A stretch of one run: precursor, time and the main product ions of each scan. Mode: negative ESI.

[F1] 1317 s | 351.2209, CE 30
255.2327 (100), 116.9274 (26), 274.8806 (20), 292.8908 (18), 332.8436 (9), 314.8728 (7), 269.2119 (7), 269.2479 (5), 59.0126 (2), 53.9627 (2), 114.0635 (2), 120.9030 (2), 172.1414 (2)

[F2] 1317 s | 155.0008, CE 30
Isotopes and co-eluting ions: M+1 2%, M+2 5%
59.0127 (100), 58.9834 (2)

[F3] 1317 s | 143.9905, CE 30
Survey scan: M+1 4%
61.9872 (100), 93.9890 (40), 50.9367 (33)

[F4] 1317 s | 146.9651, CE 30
61.9872 (100), 85.8901 (8), 101.0091 (7), 62.9391 (6)

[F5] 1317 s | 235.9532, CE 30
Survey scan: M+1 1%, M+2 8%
61.9873 (100), 61.9558 (2), 217.9086 (2)

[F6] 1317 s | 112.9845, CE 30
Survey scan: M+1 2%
68.9947 (100), 112.9845 (6), 92.8974 (2), 102.1239 (2)

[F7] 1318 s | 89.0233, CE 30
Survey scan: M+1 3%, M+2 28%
89.0234 (100), 71.0128 (1), 87.0077 (1)

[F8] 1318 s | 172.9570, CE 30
154.9465 (100), 172.9572 (15), 76.9688 (1)

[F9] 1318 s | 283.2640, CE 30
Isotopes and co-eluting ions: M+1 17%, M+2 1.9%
283.2642 (100), 283.1107 (1), 282.9556 (1)

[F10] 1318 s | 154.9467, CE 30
59.0127 (100), 154.9465 (10), 58.9834 (1)

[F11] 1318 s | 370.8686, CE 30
370.8684 (100), 352.8577 (14), 274.8803 (1), 292.8912 (1)

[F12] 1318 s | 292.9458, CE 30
274.8807 (100), 232.9243 (18)

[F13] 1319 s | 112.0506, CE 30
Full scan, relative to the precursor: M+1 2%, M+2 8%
112.0506 (100), 68.9946 (17), 85.8869 (1), 99.8693 (1)

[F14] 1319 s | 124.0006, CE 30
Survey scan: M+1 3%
79.9563 (100), 121.8636 (13), 111.0508 (13)

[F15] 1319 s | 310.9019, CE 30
274.8808 (100), 292.8913 (56), 232.9246 (1)

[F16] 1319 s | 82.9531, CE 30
82.9531 (100), 66.9582 (3)

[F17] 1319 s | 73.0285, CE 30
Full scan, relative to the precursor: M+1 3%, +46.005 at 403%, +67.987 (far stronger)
73.0284 (100), 72.9921 (1)

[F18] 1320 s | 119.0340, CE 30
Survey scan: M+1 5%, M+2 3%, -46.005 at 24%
79.9562 (100), 81.4339 (63), 77.5178 (60), 65.7312 (59), 95.7015 (59), 79.5490 (56), 103.2356 (56), 100.6338 (55), 59.8354 (54), 67.2159 (50), 50.4772 (48)

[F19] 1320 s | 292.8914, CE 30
274.8808 (100), 292.8913 (24), 232.9243 (16)

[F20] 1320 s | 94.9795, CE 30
76.9689 (100), 94.9796 (33)

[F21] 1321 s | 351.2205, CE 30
255.2328 (100), 292.8913 (31), 274.8808 (30), 116.9275 (18), 332.8433 (12), 314.8743 (10), 269.2122 (7), 269.2483 (5), 293.8913 (3), 291.1935 (2), 117.1129 (2), 54.9878 (2), 84.0326 (2)

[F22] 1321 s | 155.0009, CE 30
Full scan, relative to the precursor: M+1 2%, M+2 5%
59.0127 (100), 58.9834 (1)

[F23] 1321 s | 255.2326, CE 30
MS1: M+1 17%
255.2327 (100), 172.9571 (3), 154.9465 (3)

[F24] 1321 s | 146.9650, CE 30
61.9872 (100), 69.3922 (6), 71.5160 (5), 55.3144 (5), 69.3804 (5), 70.3055 (5)

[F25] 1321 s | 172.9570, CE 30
154.9465 (100), 172.9572 (15), 76.9688 (1), 154.8218 (1)

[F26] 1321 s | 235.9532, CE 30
61.9872 (100), 217.9091 (3)

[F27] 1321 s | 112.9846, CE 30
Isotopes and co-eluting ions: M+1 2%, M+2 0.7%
68.9947 (100), 112.9846 (8)

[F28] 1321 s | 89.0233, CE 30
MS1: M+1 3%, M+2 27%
89.0234 (100), 71.0128 (3), 87.0076 (2), 62.0025 (1), 65.0112 (1), 67.9758 (1)

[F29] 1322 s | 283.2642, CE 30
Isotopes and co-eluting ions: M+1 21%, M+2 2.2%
283.2640 (100), 282.9556 (1), 283.1105 (1)

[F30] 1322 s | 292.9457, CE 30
274.8807 (100), 232.9243 (18)

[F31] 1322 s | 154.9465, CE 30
59.0127 (100), 154.9465 (11)

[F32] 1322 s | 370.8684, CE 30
370.8683 (100), 352.8576 (16), 292.8912 (1), 274.8803 (1)

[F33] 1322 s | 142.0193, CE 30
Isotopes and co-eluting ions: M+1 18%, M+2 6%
142.0229 (100), 60.0161 (38), 59.0126 (32), 142.0173 (28), 121.1212 (21), 71.0232 (19), 76.9648 (18), 69.9747 (16)

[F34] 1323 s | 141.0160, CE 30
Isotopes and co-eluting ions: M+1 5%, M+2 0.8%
59.0127 (100), 141.0197 (55), 62.9267 (16), 92.1244 (13)

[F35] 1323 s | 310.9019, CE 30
274.8809 (100), 292.8915 (59), 232.9245 (1)

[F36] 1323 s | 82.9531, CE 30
82.9531 (100), 66.9582 (3)

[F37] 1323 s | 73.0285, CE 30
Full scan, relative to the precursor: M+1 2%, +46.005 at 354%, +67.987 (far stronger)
73.0284 (100), 72.9921 (1)

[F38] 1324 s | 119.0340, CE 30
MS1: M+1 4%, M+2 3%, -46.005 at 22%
61.9871 (100), 94.0287 (50), 59.0260 (48), 86.0077 (43), 114.8937 (42)

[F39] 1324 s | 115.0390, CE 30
89.0135 (100), 97.9302 (75), 97.1036 (45), 87.9658 (43), 68.9119 (42)

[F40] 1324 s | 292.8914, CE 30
274.8807 (100), 292.8913 (25), 232.9243 (16)

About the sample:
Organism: Mus musculus
Instrument: Thermo Q Exactive HF-X Orbitrap
Preparation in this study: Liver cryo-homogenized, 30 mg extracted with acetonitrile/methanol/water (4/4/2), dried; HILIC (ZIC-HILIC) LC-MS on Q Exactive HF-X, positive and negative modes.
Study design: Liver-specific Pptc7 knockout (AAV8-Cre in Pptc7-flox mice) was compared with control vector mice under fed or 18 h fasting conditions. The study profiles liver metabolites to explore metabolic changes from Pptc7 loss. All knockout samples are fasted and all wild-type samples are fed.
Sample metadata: material: Liver; extract: acetonitrile/methanol/water 4/4/2; method: HILIC negative mode; genotype: hepatic Pptc7 knockout; treatment: fasting 18 h
Dataset: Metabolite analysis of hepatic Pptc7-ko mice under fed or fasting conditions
